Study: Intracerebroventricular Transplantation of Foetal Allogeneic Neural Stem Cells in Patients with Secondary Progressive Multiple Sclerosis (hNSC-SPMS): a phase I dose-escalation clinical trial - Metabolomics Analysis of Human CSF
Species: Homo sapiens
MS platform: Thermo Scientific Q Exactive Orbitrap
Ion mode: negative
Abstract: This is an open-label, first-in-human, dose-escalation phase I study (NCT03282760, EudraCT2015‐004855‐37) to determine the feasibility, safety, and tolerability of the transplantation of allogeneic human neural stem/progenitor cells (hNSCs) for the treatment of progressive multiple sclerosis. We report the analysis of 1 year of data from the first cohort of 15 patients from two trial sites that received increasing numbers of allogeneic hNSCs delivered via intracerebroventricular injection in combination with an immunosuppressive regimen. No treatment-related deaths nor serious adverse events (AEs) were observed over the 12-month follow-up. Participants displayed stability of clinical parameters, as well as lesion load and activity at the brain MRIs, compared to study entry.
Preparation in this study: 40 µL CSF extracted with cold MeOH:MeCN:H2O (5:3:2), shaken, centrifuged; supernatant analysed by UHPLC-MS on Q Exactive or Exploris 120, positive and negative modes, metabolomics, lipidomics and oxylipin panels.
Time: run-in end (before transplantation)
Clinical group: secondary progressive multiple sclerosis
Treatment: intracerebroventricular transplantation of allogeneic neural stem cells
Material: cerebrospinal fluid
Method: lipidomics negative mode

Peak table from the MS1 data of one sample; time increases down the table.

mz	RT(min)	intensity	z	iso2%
388.8646	2.36	3.3e4	-	-
167.0897	2.36	3.0e4	-	-
169.0407	2.36	2.5e4	-	-
244.9973	2.36	9.9e4	-	-
604.0872	2.36	7.8e4	-	-
491.0907	2.36	7.6e4	-	-
507.0138	2.36	6.6e4	-	-
472.0664	2.36	5.5e4	-	-
565.0183	2.36	5.3e4	-	-
533.0451	2.36	4.9e4	-	-
503.0683	2.36	4.5e4	-	-
154.9462	2.36	4.5e4	-	-
653.0874	2.36	4.5e4	-	-
203.0291	2.36	3.8e4	-	-
135.0469	2.36	3.5e4	-	-
220.9955	2.36	2.4e4	-	-
174.1126	2.36	2.4e4	-	-
269.1510	2.38	6.6e4	-	-
436.2054	2.38	4.7e4	-	-
397.2451	2.38	4.4e4	-	-
506.0153	2.38	4.1e4	-	-
242.2206	2.38	3.7e4	-	-
188.0823	2.38	3.3e4	-	-
323.2203	2.38	2.5e4	-	-
431.1235	2.38	7.8e4	-	-
454.0692	2.38	6.5e4	-	-
389.3094	2.39	1.2e5	-	-
313.0426	2.39	5.3e4	-	-
333.1384	2.39	5.2e4	-	-
421.0483	2.39	3.4e4	-	-
388.2732	2.41	1.2e5	-	-
359.0126	2.41	8.0e4	-	-
143.0701	2.41	2.3e4	-	-
135.0469	2.42	1.2e5	-	-
218.0061	2.42	9.7e4	-	-
222.3182	2.42	6.0e4	-	-
430.0173	2.42	5.8e4	-	-
312.4994	2.42	5.5e4	-	-
224.6716	2.44	1.1e5	-	-
170.1178	2.44	7.8e4	-	-
447.0806	2.44	7.1e4	-	-
296.5125	2.44	5.9e4	-	-
179.9041	2.44	5.6e4	-	-
430.6856	2.44	5.2e4	-	-
227.1654	2.44	4.5e4	-	-
573.0901	2.44	3.5e4	-	-
388.4882	2.44	3.3e4	-	-
418.9587	2.45	1.2e5	-	-
228.1598	2.45	9.5e4	-	-
585.5099	2.45	8.7e4	-	-
301.0408	2.45	7.6e4	-	-
297.5809	2.45	7.2e4	-	-
434.0119	2.45	6.7e4	-	-
358.9933	2.45	6.6e4	-	-
313.6563	2.45	5.5e4	-	-
212.1287	2.45	4.9e4	-	-
604.0569	2.45	4.2e4	-	-
156.9798	2.45	2.8e4	-	-
186.1129	2.45	2.6e4	-	-
683.0923	2.46	1.1e5	1	-
261.0418	2.46	1.0e5	-	-
242.0385	2.46	8.9e4	-	-
317.0720	2.46	7.5e4	-	-
645.0646	2.46	6.7e4	-	-
148.8204	2.46	5.0e4	-	-
554.3463	2.47	8.9e4	-	-
759.0428	2.47	7.3e4	-	-
303.0029	2.47	5.8e4	-	-
192.9805	2.47	5.7e4	-	-
259.1186	2.47	5.6e4	-	-
203.0291	2.47	4.4e4	-	-
143.1067	2.47	3.1e4	-	-
161.0710	2.47	2.9e4	-	-
391.0194	2.48	6.1e4	-	-
600.1088	2.48	5.8e4	-	-
157.0972	2.48	5.2e4	-	-
509.0279	2.48	4.7e4	-	-
213.1492	2.48	4.5e4	-	-
660.0281	2.48	4.3e4	-	-
507.0485	2.48	4.1e4	-	-
355.9986	2.50	7.5e4	-	-
286.1666	2.50	4.6e4	-	-
193.0977	2.50	3.9e4	-	-
171.1131	2.50	3.1e4	-	-
125.0706	2.50	1.7e4	-	-
613.0758	2.50	1.1e5	-	-
321.0624	2.50	1.0e5	-	-
140.0705	2.50	9.4e4	-	-
269.1511	2.50	7.4e4	-	-
182.0816	2.50	4.4e4	-	-
191.9831	2.50	4.3e4	-	-
168.1020	2.50	4.1e4	-	-
153.0659	2.50	3.4e4	-	-
157.0347	2.50	3.4e4	-	-
177.1023	2.50	3.0e4	-	-
130.0397	2.50	2.7e4	-	-
447.1186	2.51	1.2e5	1	-
525.0406	2.51	9.3e4	-	-
223.1447	2.51	8.6e4	-	-
415.3069	2.51	6.5e4	-	-
